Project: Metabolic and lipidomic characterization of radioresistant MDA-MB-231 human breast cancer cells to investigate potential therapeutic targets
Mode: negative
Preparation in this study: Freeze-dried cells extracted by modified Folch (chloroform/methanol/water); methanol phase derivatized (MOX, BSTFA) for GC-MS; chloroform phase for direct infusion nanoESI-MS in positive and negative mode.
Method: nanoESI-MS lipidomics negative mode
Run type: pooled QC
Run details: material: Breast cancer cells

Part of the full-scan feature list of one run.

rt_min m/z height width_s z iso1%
1.57 776.5 3.9e3 11 - -
1.57 861.7 3.7e3 2 - -
1.57 632.1 3.5e3 1 - -
1.57 579.2 3.5e3 2 - -
1.57 816.6 2.8e3 6 - -
1.57 784.8 5.4e3 6 - -
1.57 614.0 5.0e3 10 - -
1.57 615.1 3.9e3 15 - -
1.57 539.7 3.5e3 4 - -
1.57 837.6 3.0e3 6 - -
1.57 716.6 3.0e3 3 - -
1.57 575.3 2.9e3 8 - -
1.57 597.9 4.1e3 15 - -
1.57 1040.8 3.6e3 2 - -
1.57 569.2 3.4e3 7 - -
1.57 844.4 3.4e3 4 - -
1.57 820.5 2.8e3 5 - -
1.58 640.4 4.1e3 3 - -
1.58 774.5 3.7e3 9 - -
1.58 864.7 3.7e3 3 - -
1.58 1062.7 3.3e3 9 - -
1.58 790.4 6.0e3 10 - -
1.58 790.0 4.0e3 2 - -
1.58 580.5 3.8e3 4 - -
1.58 597.1 3.7e3 4 - -
1.58 540.2 4.4e3 3 - -
1.58 508.2 4.0e3 2 - -
1.58 861.5 4.0e3 3 - -
1.58 618.5 2.8e3 3 - -
1.58 538.3 6.4e3 6 - -
1.58 509.2 6.3e3 1 - -
1.58 609.9 5.6e3 3 - -
1.58 1066.8 5.2e3 3 - -
1.59 750.6 4.2e3 2 - -
1.59 831.7 3.6e3 19 - -
1.59 1062.4 3.2e3 6 - -
1.59 762.7 3.0e3 3 - -
1.59 836.8 3.0e3 2 - -
1.59 807.3 7.6e3 2 - -
1.59 596.2 7.5e3 19 - -
1.59 616.0 7.1e3 6 - -
1.59 596.4 6.8e3 4 - -
1.59 558.3 5.6e3 8 - -
1.59 560.3 4.7e3 5 - -
1.59 790.1 3.8e3 4 - -
1.59 721.5 3.2e3 2 - -
1.59 792.4 3.0e3 5 1 72
1.59 638.0 3.0e3 18 - -
1.59 648.4 2.8e3 2 - -
1.59 818.1 4.7e3 2 - -
1.59 818.8 4.4e3 1 - -
1.59 1066.5 4.3e3 4 - -
1.59 631.1 3.9e3 4 - -
1.59 549.2 3.2e3 9 - -
1.59 887.6 7.4e3 10 - -
1.59 818.4 6.6e3 12 - -
1.59 834.5 3.9e3 9 - -
1.59 1042.6 2.9e3 10 1 81
1.60 610.1 7.4e3 5 - -
1.60 784.2 5.1e3 6 - -
1.60 1066.0 4.4e3 8 - -
1.60 626.1 3.6e3 3 1 55
1.60 510.1 3.3e3 11 - -
1.60 836.6 5.3e3 6 1 61
1.60 613.8 5.2e3 3 - -
1.60 632.1 4.1e3 8 - -
1.60 833.8 4.1e3 4 - -
1.60 632.9 3.4e3 13 - -
1.60 1037.2 3.2e3 4 - -
1.60 831.1 3.0e3 2 - -
1.60 553.2 2.9e3 5 - -
1.60 634.6 2.8e3 8 - -
1.60 568.1 7.2e3 8 1 48
1.60 593.3 4.6e3 3 - -
1.60 552.2 4.3e3 4 - -
1.60 550.9 3.9e3 2 - -
1.60 863.3 3.9e3 2 - -
1.60 1014.5 3.2e3 8 - -
1.60 659.0 2.8e3 3 1 64
1.60 718.6 6.0e3 4 1 61
1.60 534.1 4.7e3 13 - -
1.60 577.7 4.6e3 3 - -
1.60 806.9 4.0e3 2 - -
1.60 1042.5 3.3e3 6 - -
1.60 750.5 3.1e3 5 - -
1.60 805.7 4.5e3 13 - -
1.60 831.6 3.9e3 4 - -
1.60 783.5 3.8e3 8 - -
1.60 865.6 3.6e3 1 - -
1.60 1062.0 3.3e3 2 - -
1.60 626.4 2.8e3 2 - -
1.60 716.5 2.8e3 4 - -
1.61 576.1 5.4e3 7 - -
1.61 592.3 5.1e3 2 - -
1.61 618.1 4.3e3 8 - -
1.61 762.4 3.7e3 9 1 48
1.61 549.3 3.7e3 7 - -
1.61 632.5 3.5e3 3 - -
1.61 577.4 3.0e3 3 - -
1.61 600.3 2.9e3 1 - -
1.61 590.9 4.2e3 9 - -
1.61 1013.7 3.0e3 5 - -
1.61 625.9 2.9e3 3 - -
1.61 693.6 2.8e3 1 - -
1.61 807.1 6.2e3 3 - -
1.61 593.0 3.7e3 10 - -
1.61 634.1 3.1e3 14 - -
1.61 1088.3 3.0e3 13 - -
1.61 609.5 6.6e3 5 - -
1.61 509.4 6.3e3 1 - -
1.61 761.8 4.9e3 2 - -
1.61 551.4 4.2e3 2 - -
1.61 1038.7 3.6e3 12 - -
1.62 597.3 4.7e3 5 - -
1.62 508.7 4.4e3 1 - -
1.62 630.9 4.2e3 15 - -
1.62 552.1 3.9e3 7 - -
1.62 773.6 3.8e3 7 - -
1.62 1086.9 3.1e3 7 1 79
1.62 589.6 3.0e3 1 - -
1.62 616.2 7.0e3 4 1 41
1.62 886.6 6.9e3 6 - -
1.62 748.6 6.7e3 6 - -
1.62 861.6 4.2e3 2 - -
1.62 568.5 4.1e3 1 - -
1.62 622.0 4.1e3 2 - -
1.62 566.9 4.0e3 1 - -
1.62 719.6 3.8e3 4 - -
1.62 1067.7 3.6e3 9 - -
1.62 1066.0 3.5e3 4 - -
1.62 533.2 3.4e3 12 - -
1.62 883.7 3.3e3 4 - -
1.62 837.6 3.3e3 7 - -
1.62 557.0 5.8e3 15 - -
1.62 784.6 4.6e3 3 - -
1.62 816.4 3.3e3 7 1 53
1.62 1014.5 3.2e3 11 - -
1.62 641.2 3.0e3 11 - -
1.62 1044.1 2.9e3 1 - -
1.62 639.1 2.9e3 6 - -
1.62 590.3 5.7e3 2 - -
1.62 1040.9 4.2e3 5 - -
1.62 617.1 4.0e3 5 - -
1.62 1069.0 3.8e3 11 - -
1.62 637.2 2.9e3 5 - -
1.62 774.6 3.7e3 6 - -
1.62 749.6 3.6e3 8 - -
1.62 764.5 3.1e3 3 - -
1.63 789.5 6.1e3 5 - -
1.63 598.1 4.4e3 10 - -
1.63 862.6 2.8e3 6 - -
1.63 835.6 5.5e3 4 - -
1.63 540.2 3.9e3 4 - -
1.63 886.2 3.7e3 2 - -
1.63 757.9 6.1e3 6 - -
1.63 581.0 4.1e3 10 - -
1.63 722.7 3.1e3 3 - -
1.63 606.9 5.8e3 6 - -
1.63 614.7 3.2e3 5 - -
1.63 792.4 3.1e3 4 - -
1.63 863.7 5.9e3 1 - -
1.63 511.1 5.7e3 7 - -
1.63 612.5 5.7e3 6 - -
1.63 834.3 4.7e3 3 - -
1.63 626.0 3.1e3 7 - -
1.63 1087.5 2.9e3 6 - -
1.63 721.5 2.9e3 3 - -
1.64 1038.8 3.6e3 22 - -
1.64 634.9 2.9e3 10 - -
1.64 508.1 2.8e3 8 - -
1.64 747.9 4.9e3 1 - -
1.64 597.1 4.3e3 2 - -
1.64 552.3 3.9e3 2 - -
1.64 750.6 3.9e3 4 1 70
1.64 766.6 3.8e3 9 - -
1.64 1065.7 3.8e3 1 - -
1.64 1013.7 3.5e3 3 - -
1.64 1043.6 3.1e3 4 1 75
1.64 599.2 3.0e3 7 - -
1.64 655.1 2.9e3 5 - -
1.64 761.2 7.3e3 9 - -
1.64 612.9 6.0e3 5 - -
1.64 614.0 5.5e3 5 - -
1.64 600.1 4.6e3 6 - -
1.64 551.2 3.8e3 9 - -
1.64 556.3 3.7e3 4 - -
1.64 1088.4 3.4e3 13 - -
1.64 864.6 3.4e3 3 - -
1.64 759.4 6.3e3 9 - -
1.64 567.0 6.3e3 8 - -
1.64 607.8 5.9e3 5 - -
1.64 807.3 5.5e3 2 - -
1.64 861.6 5.3e3 3 - -
1.64 865.5 3.2e3 3 - -
1.64 548.8 3.1e3 18 - -
1.64 1012.5 3.0e3 9 - -
1.65 610.9 7.1e3 8 - -
1.65 511.4 4.3e3 2 - -
1.65 510.1 3.6e3 5 - -
1.65 1066.8 3.3e3 2 - -
